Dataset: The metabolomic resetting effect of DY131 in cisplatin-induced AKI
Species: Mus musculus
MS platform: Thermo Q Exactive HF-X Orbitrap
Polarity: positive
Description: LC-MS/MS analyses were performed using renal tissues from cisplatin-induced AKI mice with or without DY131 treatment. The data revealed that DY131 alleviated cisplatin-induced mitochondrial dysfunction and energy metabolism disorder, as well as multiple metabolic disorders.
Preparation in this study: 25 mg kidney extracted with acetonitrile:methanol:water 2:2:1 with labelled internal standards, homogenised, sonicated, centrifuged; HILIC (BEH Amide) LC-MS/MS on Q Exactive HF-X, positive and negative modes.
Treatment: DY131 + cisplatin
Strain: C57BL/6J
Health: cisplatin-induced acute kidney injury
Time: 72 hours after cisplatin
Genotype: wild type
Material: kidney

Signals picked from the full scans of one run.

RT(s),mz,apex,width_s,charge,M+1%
550,229.1,1.0e4,11,-,-
551,186.1,6.7e4,8,-,-
551,179.6,2.3e4,6,-,-
551,307.2,1.2e4,53,-,-
552,289.3,4.1e4,8,-,-
552,214.1,1.1e4,34,-,-
552,255.2,7.4e3,8,-,-
553,199.1,1.4e5,7,-,-
553,179.1,9.6e4,6,-,-
553,199.6,3.4e4,7,-,-
553,195.1,2.3e4,8,-,-
554,177.1,2.2e4,4,-,-
554,340.0,1.5e4,44,-,-
554,279.1,9.2e3,7,-,-
554,305.1,7.0e3,4,-,-
555,221.1,1.8e4,28,-,-
555,292.2,1.6e4,13,-,-
555,297.2,7.6e3,13,-,-
556,165.0,1.8e5,9,-,-
556,294.2,1.6e4,10,-,-
556,768.9,6.8e3,6,-,-
557,225.2,8.1e4,15,-,-
557,209.2,7.8e4,24,-,-
557,281.0,2.4e4,27,1,32
557,298.2,1.8e4,11,-,-
558,369.2,3.7e5,7,1,20
558,154.1,4.5e4,109,-,-
558,185.6,2.4e4,5,-,-
558,284.2,2.3e4,63,-,-
558,177.1,1.9e4,8,-,-
558,250.2,7.0e3,6,-,-
559,151.6,2.5e5,8,-,-
559,344.2,2.4e4,62,-,-
559,216.1,6.6e3,9,-,-
560,236.1,6.4e4,5,-,-
560,251.2,2.7e4,11,-,-
562,151.1,2.6e4,13,-,-
562,325.2,2.4e4,12,-,-
562,433.3,1.3e4,21,-,-
562,279.1,1.2e4,10,-,-
562,290.0,9.9e3,6,-,-
563,279.7,3.9e4,8,-,-
563,213.6,1.8e4,6,-,-
563,392.5,1.7e4,8,-,-
563,432.2,9.1e3,9,-,-
564,392.9,8.4e3,8,-,-
564,236.1,7.4e4,5,-,-
564,433.7,2.5e4,5,-,-
564,294.2,1.5e4,12,-,-
564,201.1,8.8e3,29,-,-
565,242.2,2.5e4,27,-,-
565,192.1,9.1e3,9,-,-
566,308.2,3.0e4,44,-,-
566,325.2,3.0e4,12,-,-
566,121.1,1.6e4,12,-,-
566,244.2,1.4e4,15,-,-
566,537.2,1.0e4,12,-,-
566,241.2,9.4e3,8,-,-
566,287.1,8.3e3,12,-,-
566,282.2,7.8e3,11,-,-
567,310.2,7.0e4,12,-,-
567,373.5,3.3e4,6,-,-
567,105.1,1.8e4,61,-,-
568,239.1,6.8e4,93,-,-
568,373.9,1.3e4,7,-,-
569,236.1,6.6e4,5,-,-
569,279.1,1.3e4,26,-,-
570,292.1,1.4e4,18,-,-
570,229.1,1.0e4,46,-,-
571,237.2,7.0e4,6,-,-
571,337.1,5.8e4,116,-,-
571,197.2,1.8e4,15,-,-
571,476.3,1.5e4,7,-,-
571,476.8,7.8e3,4,-,-
571,283.2,7.5e3,12,-,-
572,159.1,5.3e4,67,-,-
572,326.2,3.4e4,84,-,-
572,177.1,2.8e4,12,-,-
572,72.1,1.3e4,40,-,-
572,276.1,9.8e3,42,-,-
572,432.2,9.5e3,27,-,-
573,206.7,1.1e5,9,-,-
573,244.2,1.9e4,14,-,-
574,209.2,8.5e4,12,1,19
574,236.1,6.5e4,7,-,-
574,157.1,2.9e4,29,-,-
574,290.1,1.0e4,21,-,-
574,215.1,9.1e3,15,-,-
574,297.1,8.5e3,14,-,-
575,225.2,8.1e4,5,-,-
575,177.1,3.5e4,18,-,-
575,433.3,9.9e3,15,-,-
577,237.2,6.8e4,6,-,-
577,163.1,3.5e4,89,-,-
578,195.1,2.7e4,24,-,-
578,297.2,9.1e3,14,-,-
578,327.2,7.9e3,6,-,-
578,215.1,7.1e3,8,-,-
579,209.2,8.9e4,7,-,-
579,310.2,7.0e4,5,-,-
579,412.2,3.8e4,10,-,-
579,312.2,1.2e4,11,-,-
579,537.2,8.9e3,11,-,-
580,182.1,3.7e4,118,-,-
580,103.1,1.6e4,5,-,-
580,412.7,1.4e4,9,-,-
580,277.1,6.8e3,7,-,-
582,192.1,7.5e3,31,-,-
583,74.1,5.4e4,24,-,-
583,610.2,8.0e3,15,-,-
584,165.1,1.9e5,39,-,-
585,237.2,7.4e4,7,-,-
585,325.2,3.0e4,14,-,-
585,322.2,2.0e4,79,-,-
585,179.1,1.9e4,15,-,-
585,81.1,9.4e3,27,-,-
585,457.2,9.4e3,13,-,-
586,209.2,8.8e4,7,-,-
586,292.2,1.6e4,22,-,-
586,375.1,1.6e4,71,-,-
587,82.1,9.9e3,12,-,-
587,298.2,8.0e3,11,-,-
588,172.1,4.0e4,126,-,-
588,240.1,9.9e3,21,-,-
589,187.1,3.5e4,8,-,-
589,195.1,2.8e4,10,-,-
590,83.1,2.7e5,87,-,-
590,152.1,9.7e4,178,-,-
590,235.1,7.1e3,13,-,-
590,218.1,6.8e3,8,-,-
591,106.1,7.9e4,129,-,-
591,256.3,4.0e4,29,-,-
591,257.1,2.8e4,83,-,-
591,216.1,9.4e3,34,-,-
592,310.2,8.0e4,13,-,-
592,159.1,4.6e4,27,-,-
592,325.2,3.3e4,22,-,-
592,254.1,1.9e4,88,-,-
592,244.2,1.9e4,10,-,-
592,402.1,7.9e3,38,-,-
593,430.2,2.9e4,32,-,-
593,150.1,1.7e4,46,-,-
593,261.1,1.1e4,21,-,-
593,75.1,9.8e3,25,-,-
593,228.2,5.3e4,108,-,-
593,80.0,3.6e4,31,-,-
593,433.3,7.5e3,11,-,-
594,236.1,7.2e4,27,-,-
594,281.0,4.2e4,52,1,31
594,177.1,3.1e4,4,-,-
594,360.1,1.3e4,19,-,-
595,209.2,1.3e5,7,-,-
595,189.0,2.5e4,44,-,-
595,260.2,1.2e4,21,-,-
595,255.2,6.6e3,9,-,-
596,288.3,3.1e5,67,1,16
596,225.2,9.0e4,11,-,-
596,310.2,8.5e4,11,1,19
596,328.2,7.8e4,83,-,-
596,187.1,3.6e4,8,-,-
596,223.0,3.5e4,6,-,-
596,198.0,3.3e4,64,-,-
596,242.2,2.8e4,37,-,-
596,244.2,2.1e4,7,-,-
596,294.2,1.8e4,15,-,-
596,281.1,1.8e4,41,-,-
596,270.2,1.1e4,13,-,-
596,215.1,9.0e3,11,-,-
596,297.1,7.6e3,20,-,-
597,194.2,2.1e5,47,-,-
597,212.2,8.0e4,66,-,-
597,74.1,5.2e4,22,-,-
597,238.2,4.5e4,18,-,-
597,199.2,3.6e4,43,-,-
597,351.2,2.6e4,36,-,-
597,233.9,2.2e4,19,-,-
597,221.1,2.1e4,39,-,-
597,300.9,2.0e4,74,-,-
597,269.1,1.9e4,85,-,-
597,253.2,1.5e4,44,-,-
597,230.2,1.3e4,39,-,-
597,279.2,1.2e4,16,-,-
597,235.2,9.7e3,13,-,-
597,303.1,8.1e3,28,-,-
598,237.2,1.1e5,17,-,-
598,256.3,9.2e4,7,-,-
598,202.1,2.5e4,69,-,-
599,220.9,3.1e4,26,-,-
599,211.1,3.0e4,37,-,-
599,292.2,1.8e4,27,-,-
599,329.2,1.7e4,56,-,-
599,220.1,1.3e4,31,-,-
599,214.1,8.7e3,32,-,-
599,298.9,6.7e3,18,-,-
599,262.2,6.5e3,13,-,-
600,83.1,3.1e5,37,-,-
600,97.1,2.2e5,204,-,-
600,235.9,2.2e4,13,-,-
600,179.1,2.2e4,15,-,-
600,243.1,2.2e4,13,-,-
